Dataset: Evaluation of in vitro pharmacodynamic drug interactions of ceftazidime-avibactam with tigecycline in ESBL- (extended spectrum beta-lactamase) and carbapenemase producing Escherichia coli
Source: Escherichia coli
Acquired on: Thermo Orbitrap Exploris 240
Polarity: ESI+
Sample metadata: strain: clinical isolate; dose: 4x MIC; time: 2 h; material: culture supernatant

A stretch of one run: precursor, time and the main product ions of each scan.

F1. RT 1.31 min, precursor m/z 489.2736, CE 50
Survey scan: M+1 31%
{"Mz": [70.0649,86.0965,181.0973,344.7595], "relInt": [100,82,39,17]}

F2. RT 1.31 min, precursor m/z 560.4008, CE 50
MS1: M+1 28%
{"Mz": [60.0429,72.0811,135.9143,418.5015], "relInt": [68,100,66,69]}

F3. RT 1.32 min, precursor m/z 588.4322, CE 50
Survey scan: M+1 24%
{"Mz": [86.0965,91.8789,104.0403,127.1246,521.6702], "relInt": [100,39,40,38,40]}

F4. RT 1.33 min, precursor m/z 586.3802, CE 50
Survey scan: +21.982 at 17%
{"Mz": [86.0962,106.0981,108.4161,131.7989,133.4102,141.8907,179.6643,228.4048], "relInt": [100,18,18,20,18,16,20,24]}

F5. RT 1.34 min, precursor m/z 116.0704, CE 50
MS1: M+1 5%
{"Mz": [70.0650,116.0705], "relInt": [100,21]}

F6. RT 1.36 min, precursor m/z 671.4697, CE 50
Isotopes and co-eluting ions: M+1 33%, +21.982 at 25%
{"Mz": [86.0965,114.5445,122.4188,144.6611,169.1332,183.1502,205.6914,217.5718,228.4127,385.5173], "relInt": [70,58,48,41,62,50,45,44,100,48]}

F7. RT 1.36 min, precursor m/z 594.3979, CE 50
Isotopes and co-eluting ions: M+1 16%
{"Mz": [82.0484,182.0598,192.2311,251.1521,445.0500], "relInt": [100,93,91,94,98]}

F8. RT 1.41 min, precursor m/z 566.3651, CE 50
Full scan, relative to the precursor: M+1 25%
{"Mz": [274.7663,283.2843,455.4229,486.0987], "relInt": [61,100,57,68]}

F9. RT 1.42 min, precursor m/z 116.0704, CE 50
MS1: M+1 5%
{"Mz": [70.0650,116.0705], "relInt": [100,24]}

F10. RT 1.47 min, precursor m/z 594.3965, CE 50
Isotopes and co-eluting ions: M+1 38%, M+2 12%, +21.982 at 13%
{"Mz": [76.0957,319.9026,320.3076,324.0859,331.2465,384.0589,553.1344], "relInt": [88,79,77,100,85,92,89]}

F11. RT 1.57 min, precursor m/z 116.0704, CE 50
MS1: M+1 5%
{"Mz": [70.0650,116.0705], "relInt": [100,22]}

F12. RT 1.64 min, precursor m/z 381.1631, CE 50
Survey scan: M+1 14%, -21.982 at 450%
{"Mz": [70.0651,154.0842,169.0104,222.0611,253.1519,267.1668,268.0792,268.1162,282.0954,381.1586], "relInt": [20,11,48,23,16,12,30,39,100,53]}

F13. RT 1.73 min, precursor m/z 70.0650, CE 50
{"Mz": [43.0542,70.0650], "relInt": [1,100]}

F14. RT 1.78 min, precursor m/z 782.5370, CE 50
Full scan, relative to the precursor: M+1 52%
{"Mz": [86.0962,183.1492,199.1794,211.1442,229.1544,231.1706,324.2280,342.2392,441.3079,778.7625], "relInt": [62,100,6,68,11,17,14,8,13,6]}

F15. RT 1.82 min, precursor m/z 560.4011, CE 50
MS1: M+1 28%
{"Mz": [70.0652,72.0807,86.0965,154.1219,162.8797], "relInt": [100,99,78,33,36]}

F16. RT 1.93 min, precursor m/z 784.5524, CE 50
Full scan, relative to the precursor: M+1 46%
{"Mz": [86.0965,108.0215,118.8834,183.1492,199.1806,229.1546,416.3839], "relInt": [50,6,6,18,8,100,6]}

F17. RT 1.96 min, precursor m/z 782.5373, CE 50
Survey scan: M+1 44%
{"Mz": [86.0963,183.1490,185.1656,211.1441,229.1546,245.1863,342.2399], "relInt": [56,82,7,38,100,8,14]}

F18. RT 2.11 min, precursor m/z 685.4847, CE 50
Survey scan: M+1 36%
{"Mz": [72.0808,86.0963,183.1492,199.1808,211.1440,227.1764,245.1868,342.2392], "relInt": [3,67,100,4,48,2,12,16]}

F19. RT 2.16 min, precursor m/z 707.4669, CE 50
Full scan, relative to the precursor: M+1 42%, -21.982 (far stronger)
{"Mz": [86.0964,138.0524,140.0693,154.0840,251.1369,253.1542,267.1679,364.1608,364.2204,366.2364], "relInt": [10,5,6,10,38,5,7,5,100,58]}

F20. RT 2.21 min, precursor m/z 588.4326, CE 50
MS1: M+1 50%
{"Mz": [70.0652,86.0965,295.3599,488.4246], "relInt": [85,100,39,40]}

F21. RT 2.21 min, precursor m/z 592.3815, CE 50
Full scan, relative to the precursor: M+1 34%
{"Mz": [70.0651,83.9246,86.0962,402.0822], "relInt": [98,62,100,81]}

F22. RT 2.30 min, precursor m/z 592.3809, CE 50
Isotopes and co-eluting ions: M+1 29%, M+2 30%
{"Mz": [62.9829,70.0651,120.0812,189.0064,556.0413], "relInt": [75,100,71,84,76]}

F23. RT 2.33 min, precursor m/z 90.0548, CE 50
{"Mz": [44.0494,90.0551], "relInt": [100,5]}

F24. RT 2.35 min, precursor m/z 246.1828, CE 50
{"Mz": [69.0700,86.0964,87.0996,132.1017], "relInt": [3,100,64,2]}

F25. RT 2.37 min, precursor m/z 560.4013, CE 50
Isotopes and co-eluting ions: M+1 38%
{"Mz": [70.0652,72.0808,86.0969,171.1498,338.4145], "relInt": [100,73,73,42,35]}

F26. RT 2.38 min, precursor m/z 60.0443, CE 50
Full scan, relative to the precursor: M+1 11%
{"Mz": [42.0337,43.0178,60.0443], "relInt": [4,44,100]}

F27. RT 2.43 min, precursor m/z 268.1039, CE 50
{"Mz": [57.0334,57.0697,110.0712,136.0617,156.0765], "relInt": [2,5,19,100,5]}

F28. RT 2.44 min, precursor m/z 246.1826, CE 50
{"Mz": [69.0698,86.0963,87.0996,133.1049], "relInt": [2,100,62,2]}

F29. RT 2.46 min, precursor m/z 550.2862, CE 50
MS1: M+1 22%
{"Mz": [70.0652,86.0963,112.4487,170.8774,228.4012,228.4333], "relInt": [14,91,12,12,96,100]}

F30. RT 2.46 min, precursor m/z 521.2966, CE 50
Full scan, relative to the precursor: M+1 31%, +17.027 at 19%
{"Mz": [88.1780,228.4021,228.4343,359.4750], "relInt": [26,100,80,24]}

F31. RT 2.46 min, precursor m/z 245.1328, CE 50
{"Mz": [86.0963,132.1016], "relInt": [100,2]}

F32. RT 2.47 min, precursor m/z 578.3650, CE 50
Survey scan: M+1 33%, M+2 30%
{"Mz": [70.0649,86.0969,86.9799,120.0812,129.0062,135.8427,412.6737,544.1494], "relInt": [100,42,42,40,36,39,39,42]}

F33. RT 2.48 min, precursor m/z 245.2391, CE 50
{"Mz": [69.0699,86.0963,132.1020], "relInt": [3,100,3]}

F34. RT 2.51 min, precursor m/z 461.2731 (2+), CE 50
{"Mz": [138.0527,154.0838,228.3849,228.4328,229.1543,233.1265,235.1056,251.1359,348.1897,461.2738], "relInt": [21,4,5,8,7,4,10,22,60,100]}

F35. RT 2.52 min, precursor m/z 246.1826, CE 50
{"Mz": [69.0696,86.0964,87.0996,132.1019,133.1050], "relInt": [3,100,69,2,2]}

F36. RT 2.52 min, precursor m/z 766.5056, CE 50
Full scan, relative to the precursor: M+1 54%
{"Mz": [229.1553,326.2094,600.9633,664.4315,726.9503], "relInt": [72,100,42,49,46]}

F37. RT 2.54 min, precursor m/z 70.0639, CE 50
{"Mz": [43.0541,68.0495,70.0650], "relInt": [1,1,100]}

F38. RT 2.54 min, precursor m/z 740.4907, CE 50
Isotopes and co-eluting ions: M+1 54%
{"Mz": [169.1335,197.1285,217.1553,296.1976,365.3647,413.2746,718.3700], "relInt": [100,53,15,23,7,13,7]}

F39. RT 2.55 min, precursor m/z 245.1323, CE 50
{"Mz": [69.0698,86.0963], "relInt": [7,100]}

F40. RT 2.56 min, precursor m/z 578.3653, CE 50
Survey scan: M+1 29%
{"Mz": [70.0650,72.0085,75.0963,86.0966,119.0720,251.1529], "relInt": [100,35,31,47,31,44]}

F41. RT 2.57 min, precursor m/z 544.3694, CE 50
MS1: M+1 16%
{"Mz": [70.0650,72.0806,86.0962,229.1538], "relInt": [100,26,67,20]}

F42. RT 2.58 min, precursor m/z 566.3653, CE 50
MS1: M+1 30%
{"Mz": [170.0433,228.4174,277.5595,408.7695,430.6371], "relInt": [15,100,14,16,17]}

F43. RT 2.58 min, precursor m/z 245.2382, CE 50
{"Mz": [69.0698,86.0963,132.1019], "relInt": [10,100,2]}

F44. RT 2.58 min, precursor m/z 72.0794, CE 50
{"Mz": [55.0541,57.0572,72.0807], "relInt": [100,15,93]}

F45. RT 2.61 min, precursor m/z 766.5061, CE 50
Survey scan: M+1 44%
{"Mz": [86.0965,98.0600,183.1494,211.1458,229.1552,298.3393,326.2079,345.7892,479.4492,495.7472], "relInt": [53,45,91,44,100,31,95,36,31,33]}

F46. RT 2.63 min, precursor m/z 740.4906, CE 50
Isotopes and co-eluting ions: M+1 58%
{"Mz": [166.0944,169.1334,171.1500,197.1285,199.1407,217.1551,296.1963,404.8287,413.2778,514.1719], "relInt": [6,100,7,50,8,18,20,6,14,6]}

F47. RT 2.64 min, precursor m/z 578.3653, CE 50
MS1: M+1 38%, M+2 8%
{"Mz": [70.0653,72.0806,173.7855,473.8705], "relInt": [100,40,35,35]}

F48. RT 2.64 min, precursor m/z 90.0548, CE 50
{"Mz": [44.0494,90.0548], "relInt": [100,7]}

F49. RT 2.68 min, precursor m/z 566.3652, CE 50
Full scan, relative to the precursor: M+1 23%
{"Mz": [70.0653,167.8982,176.9707,299.9846,413.4083], "relInt": [100,90,85,86,84]}

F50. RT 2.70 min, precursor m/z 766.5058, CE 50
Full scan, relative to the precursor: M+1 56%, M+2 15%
{"Mz": [86.0963,183.1490,211.1443,229.1557,326.2076,490.7771,726.1226], "relInt": [49,46,80,79,100,37,43]}

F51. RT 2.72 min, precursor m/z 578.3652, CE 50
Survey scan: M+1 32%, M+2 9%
{"Mz": [70.0649,86.0963,106.8997,120.0810,188.8613,191.1022,251.1524,449.7902], "relInt": [100,67,48,51,41,48,49,39]}

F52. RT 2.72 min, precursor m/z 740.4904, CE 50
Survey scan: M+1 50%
{"Mz": [152.0431,169.1333,197.1286,311.9543], "relInt": [21,100,63,23]}

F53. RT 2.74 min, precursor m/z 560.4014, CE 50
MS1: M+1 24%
{"Mz": [67.0628,70.0651,72.0807,422.7481], "relInt": [22,100,69,22]}

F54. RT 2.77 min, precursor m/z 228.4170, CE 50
{"Mz": [70.0650,72.0806,86.0963], "relInt": [100,2,3]}

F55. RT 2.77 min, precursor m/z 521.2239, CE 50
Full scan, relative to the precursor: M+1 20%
{"Mz": [59.8417,94.8940,97.2102,117.6426,128.9440,134.5883,228.3350,228.3835,228.4318,272.7474], "relInt": [23,22,22,25,25,28,23,47,100,22]}

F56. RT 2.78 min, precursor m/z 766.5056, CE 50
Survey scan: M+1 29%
{"Mz": [86.0963,98.0600,109.9895,211.1455,229.1559,326.2063], "relInt": [93,82,58,86,82,100]}

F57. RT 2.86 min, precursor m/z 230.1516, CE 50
{"Mz": [70.0650,71.0683,72.0806,86.0962], "relInt": [100,53,3,5]}

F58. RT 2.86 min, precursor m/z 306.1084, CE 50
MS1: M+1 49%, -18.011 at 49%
{"Mz": [60.0443,85.0396,91.0541,128.0499,132.0442,145.0761,146.0600,173.0710,212.0812,291.1198], "relInt": [6,8,6,15,24,8,100,12,6,5]}

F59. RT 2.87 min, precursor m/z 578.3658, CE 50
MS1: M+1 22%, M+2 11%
{"Mz": [70.0651,86.0965,120.0811,251.1522,468.5606], "relInt": [81,100,31,37,29]}

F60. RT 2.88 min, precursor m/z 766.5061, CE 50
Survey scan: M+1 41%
{"Mz": [86.0967,190.0077,193.1219,326.2098,555.4493], "relInt": [100,86,100,92,89]}

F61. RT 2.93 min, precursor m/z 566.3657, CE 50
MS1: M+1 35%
{"Mz": [67.0863,70.0654,74.0223,84.9028,131.8636,198.0663,364.9069], "relInt": [73,100,69,81,73,79,81]}

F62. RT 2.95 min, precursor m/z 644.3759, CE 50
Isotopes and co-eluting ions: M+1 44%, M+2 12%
{"Mz": [70.0653,86.0963,110.0715,251.1493,443.0730,576.1671], "relInt": [85,34,67,100,33,30]}

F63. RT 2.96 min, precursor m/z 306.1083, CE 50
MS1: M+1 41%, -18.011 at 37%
{"Mz": [52.9713,72.0809,91.0544,146.0602], "relInt": [23,31,29,100]}

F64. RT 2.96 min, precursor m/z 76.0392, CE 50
{"Mz": [58.3421,68.3030,72.5975,73.5013,76.0394], "relInt": [22,22,20,21,100]}

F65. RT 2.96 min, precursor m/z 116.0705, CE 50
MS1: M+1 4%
{"Mz": [70.0650,116.0705], "relInt": [100,23]}

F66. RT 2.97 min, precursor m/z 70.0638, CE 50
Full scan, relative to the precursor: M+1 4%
{"Mz": [41.0384,43.0541,70.0650], "relInt": [1,1,100]}

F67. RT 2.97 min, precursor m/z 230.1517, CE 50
{"Mz": [70.0650,71.0683,72.0805,86.0963,87.0997], "relInt": [100,52,3,5,2]}

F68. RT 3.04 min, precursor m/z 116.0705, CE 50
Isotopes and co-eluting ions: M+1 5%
{"Mz": [70.0651,116.0705], "relInt": [100,21]}

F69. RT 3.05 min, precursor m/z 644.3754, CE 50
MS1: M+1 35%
{"Mz": [70.0650,110.0715,197.0948,208.9420,251.1503,477.2771], "relInt": [83,75,37,35,100,37]}

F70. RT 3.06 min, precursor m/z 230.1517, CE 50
{"Mz": [70.0650,71.0683,72.0807,86.0964], "relInt": [100,51,2,4]}

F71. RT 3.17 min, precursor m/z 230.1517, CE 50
{"Mz": [70.0650,71.0683,72.0806,86.0963], "relInt": [100,51,2,4]}

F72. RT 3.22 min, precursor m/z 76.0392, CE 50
{"Mz": [49.3705,57.2387,59.0676,60.0894,76.0392], "relInt": [29,33,31,31,100]}

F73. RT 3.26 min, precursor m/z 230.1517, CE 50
{"Mz": [70.0650,71.0683,72.0808,86.0963], "relInt": [100,53,3,5]}

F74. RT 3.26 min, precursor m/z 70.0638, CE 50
{"Mz": [43.0542,68.0494,70.0650], "relInt": [1,1,100]}

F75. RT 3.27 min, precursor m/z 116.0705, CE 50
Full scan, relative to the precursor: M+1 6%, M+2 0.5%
{"Mz": [70.0651,116.0706], "relInt": [100,23]}

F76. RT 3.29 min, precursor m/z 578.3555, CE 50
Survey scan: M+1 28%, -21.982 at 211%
{"Mz": [63.8671,65.3221,70.0652,78.0464,95.2839,130.4491,228.3937,228.4239,270.7210,291.4452], "relInt": [7,7,62,6,8,7,10,100,7,7]}

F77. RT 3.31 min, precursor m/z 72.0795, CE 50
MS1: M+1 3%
{"Mz": [55.0542,57.0572,72.0807], "relInt": [71,11,100]}

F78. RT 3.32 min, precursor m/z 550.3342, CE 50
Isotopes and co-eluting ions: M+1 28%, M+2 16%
{"Mz": [66.5768,90.3511,215.1705,228.4174,384.0393], "relInt": [12,15,13,100,12]}

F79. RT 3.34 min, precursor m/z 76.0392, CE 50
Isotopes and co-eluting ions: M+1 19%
{"Mz": [43.6694,44.0284,45.1752,48.8703,56.0178,59.0675,69.3744,73.7075,76.0394], "relInt": [26,26,23,24,25,26,26,25,100]}

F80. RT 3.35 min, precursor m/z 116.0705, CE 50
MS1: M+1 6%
{"Mz": [70.0651,116.0705], "relInt": [100,22]}

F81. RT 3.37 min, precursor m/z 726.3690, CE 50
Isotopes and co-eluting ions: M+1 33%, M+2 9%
{"Mz": [86.0964,229.1534,231.1709,486.0099], "relInt": [100,9,55,8]}

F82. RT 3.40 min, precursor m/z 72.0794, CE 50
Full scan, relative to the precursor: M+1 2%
{"Mz": [53.0386,55.0542,57.0572,72.0807], "relInt": [2,100,13,91]}

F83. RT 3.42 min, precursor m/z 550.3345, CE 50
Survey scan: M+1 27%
{"Mz": [94.9419,153.6537,206.3740,228.4173], "relInt": [7,8,8,100]}

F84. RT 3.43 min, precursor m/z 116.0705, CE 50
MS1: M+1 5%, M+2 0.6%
{"Mz": [70.0651,116.0705], "relInt": [100,22]}

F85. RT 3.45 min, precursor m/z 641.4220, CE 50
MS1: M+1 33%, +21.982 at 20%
{"Mz": [70.0652,72.0808,116.0706,183.1494], "relInt": [100,22,30,19]}

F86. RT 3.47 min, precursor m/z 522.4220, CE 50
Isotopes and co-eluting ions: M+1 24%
{"Mz": [60.0806,104.1069], "relInt": [5,100]}

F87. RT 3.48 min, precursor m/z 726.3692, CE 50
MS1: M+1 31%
{"Mz": [86.0965,214.7810,229.1552,231.1715,232.9465], "relInt": [100,18,22,66,25]}

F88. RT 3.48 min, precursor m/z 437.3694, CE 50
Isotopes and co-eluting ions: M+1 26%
{"Mz": [94.0528,104.1068,121.0409,183.0338,240.0251,342.2583], "relInt": [12,100,9,10,12,10]}

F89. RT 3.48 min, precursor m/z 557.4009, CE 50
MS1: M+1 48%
{"Mz": [70.0652,72.0808,86.0965,90.9222,150.8505,199.0143,201.2403,225.1609,242.1863], "relInt": [69,85,100,29,44,32,31,68,74]}

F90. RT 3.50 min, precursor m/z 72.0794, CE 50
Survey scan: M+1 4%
{"Mz": [55.0542,57.0572,72.0807], "relInt": [100,15,94]}

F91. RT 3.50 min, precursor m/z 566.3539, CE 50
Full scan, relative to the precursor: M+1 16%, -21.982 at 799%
{"Mz": [67.0435,72.0808,104.1071,120.0808,187.2013,442.0570,472.4215], "relInt": [42,56,84,100,46,54,40]}

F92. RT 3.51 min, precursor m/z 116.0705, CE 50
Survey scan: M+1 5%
{"Mz": [70.0651,116.0706], "relInt": [100,21]}

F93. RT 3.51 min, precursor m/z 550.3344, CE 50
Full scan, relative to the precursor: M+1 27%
{"Mz": [93.8831,150.1257,176.1238,235.1196,516.0981], "relInt": [44,39,36,100,47]}

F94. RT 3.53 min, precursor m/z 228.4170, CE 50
{"Mz": [70.0651,86.0964,116.0705,211.1441], "relInt": [100,3,2,3]}

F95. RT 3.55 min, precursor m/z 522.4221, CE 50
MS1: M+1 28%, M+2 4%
{"Mz": [60.0807,104.1069,228.4173], "relInt": [6,100,3]}

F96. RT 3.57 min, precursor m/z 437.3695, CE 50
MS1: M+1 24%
{"Mz": [99.9936,104.1070,168.8947,207.2050,371.0553], "relInt": [6,100,7,7,7]}

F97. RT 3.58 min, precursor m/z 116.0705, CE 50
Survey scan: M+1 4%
{"Mz": [70.0650,116.0705], "relInt": [100,21]}

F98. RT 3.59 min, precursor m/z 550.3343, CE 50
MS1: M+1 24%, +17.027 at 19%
{"Mz": [110.0709,235.1194,240.0147,412.8633], "relInt": [62,100,33,37]}

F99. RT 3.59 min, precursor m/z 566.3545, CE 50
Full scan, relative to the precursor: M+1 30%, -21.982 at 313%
{"Mz": [72.0808,93.9766,94.0817,120.0807,138.8426,293.8898], "relInt": [55,43,43,100,36,39]}

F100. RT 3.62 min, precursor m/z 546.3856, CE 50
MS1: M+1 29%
{"Mz": [70.0651,72.0807,84.1825,87.6916,104.6525,171.1504,172.7573,228.4012,228.4336], "relInt": [25,87,11,14,11,24,12,100,90]}

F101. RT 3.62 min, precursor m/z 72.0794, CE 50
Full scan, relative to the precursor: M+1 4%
{"Mz": [55.0542,57.0572,72.0807], "relInt": [100,15,90]}

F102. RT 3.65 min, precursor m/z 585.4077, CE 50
{"Mz": [84.6331,95.2040,135.7673,135.7821,228.4175,256.3234,288.6770], "relInt": [9,13,11,8,100,9,8]}

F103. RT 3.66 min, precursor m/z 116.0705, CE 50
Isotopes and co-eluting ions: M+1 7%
{"Mz": [70.0650,116.0705], "relInt": [100,22]}

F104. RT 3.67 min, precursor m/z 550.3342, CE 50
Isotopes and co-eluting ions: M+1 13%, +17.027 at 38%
{"Mz": [81.0159,85.9024,235.1200,375.4074], "relInt": [81,86,100,83]}

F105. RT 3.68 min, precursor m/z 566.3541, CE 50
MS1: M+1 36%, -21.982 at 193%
{"Mz": [72.0808,120.0807,133.9726,180.7821,200.1213,219.1487,233.1106,269.7123,352.3822,440.1111], "relInt": [61,100,35,33,30,46,33,30,35,35]}

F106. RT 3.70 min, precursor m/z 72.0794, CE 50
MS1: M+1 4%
{"Mz": [55.0542,57.0572,72.0807], "relInt": [100,14,88]}

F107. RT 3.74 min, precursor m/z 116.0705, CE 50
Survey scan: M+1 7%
{"Mz": [70.0650,116.0705], "relInt": [100,22]}

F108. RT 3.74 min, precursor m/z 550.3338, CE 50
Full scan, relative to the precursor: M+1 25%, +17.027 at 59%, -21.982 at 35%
{"Mz": [69.0154,84.1116,174.1763,348.8412,384.2832], "relInt": [100,81,87,85,79]}

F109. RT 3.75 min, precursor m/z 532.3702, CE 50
{"Mz": [72.0805,86.0967,135.0046,435.2589,510.8928], "relInt": [60,100,47,71,59]}

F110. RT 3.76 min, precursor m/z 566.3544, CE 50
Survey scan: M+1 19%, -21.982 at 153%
{"Mz": [72.0811,76.9993,92.6593,120.0808,197.3372,228.3993,228.4333], "relInt": [33,32,30,39,30,71,100]}

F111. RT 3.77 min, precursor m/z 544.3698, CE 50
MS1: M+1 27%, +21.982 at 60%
{"Mz": [70.0651,72.0807,151.0382,229.1554], "relInt": [100,22,5,21]}

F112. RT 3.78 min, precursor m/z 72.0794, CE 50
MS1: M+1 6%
{"Mz": [55.0542,57.0572,72.0807], "relInt": [100,15,91]}

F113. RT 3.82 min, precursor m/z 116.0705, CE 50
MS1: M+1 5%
{"Mz": [70.0650,116.0705], "relInt": [100,22]}

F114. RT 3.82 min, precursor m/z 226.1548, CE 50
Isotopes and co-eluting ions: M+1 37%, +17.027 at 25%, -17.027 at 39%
{"Mz": [70.0650,84.0808,85.0839,112.0760,125.0708,136.1125,154.0737,181.1322,209.1283,226.1550], "relInt": [59,35,5,5,66,6,18,14,100,21]}

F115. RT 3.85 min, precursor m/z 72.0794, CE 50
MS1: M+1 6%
{"Mz": [55.0542,57.0572,72.0807], "relInt": [100,15,91]}

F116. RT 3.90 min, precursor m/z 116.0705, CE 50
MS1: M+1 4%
{"Mz": [70.0651,116.0706], "relInt": [100,21]}

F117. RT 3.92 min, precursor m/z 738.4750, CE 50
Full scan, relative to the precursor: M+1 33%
{"Mz": [113.1274,116.0706,199.1429,213.1241,687.9452], "relInt": [16,29,14,100,16]}

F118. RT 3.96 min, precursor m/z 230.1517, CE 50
{"Mz": [70.0650,71.0683,86.0964], "relInt": [100,51,4]}
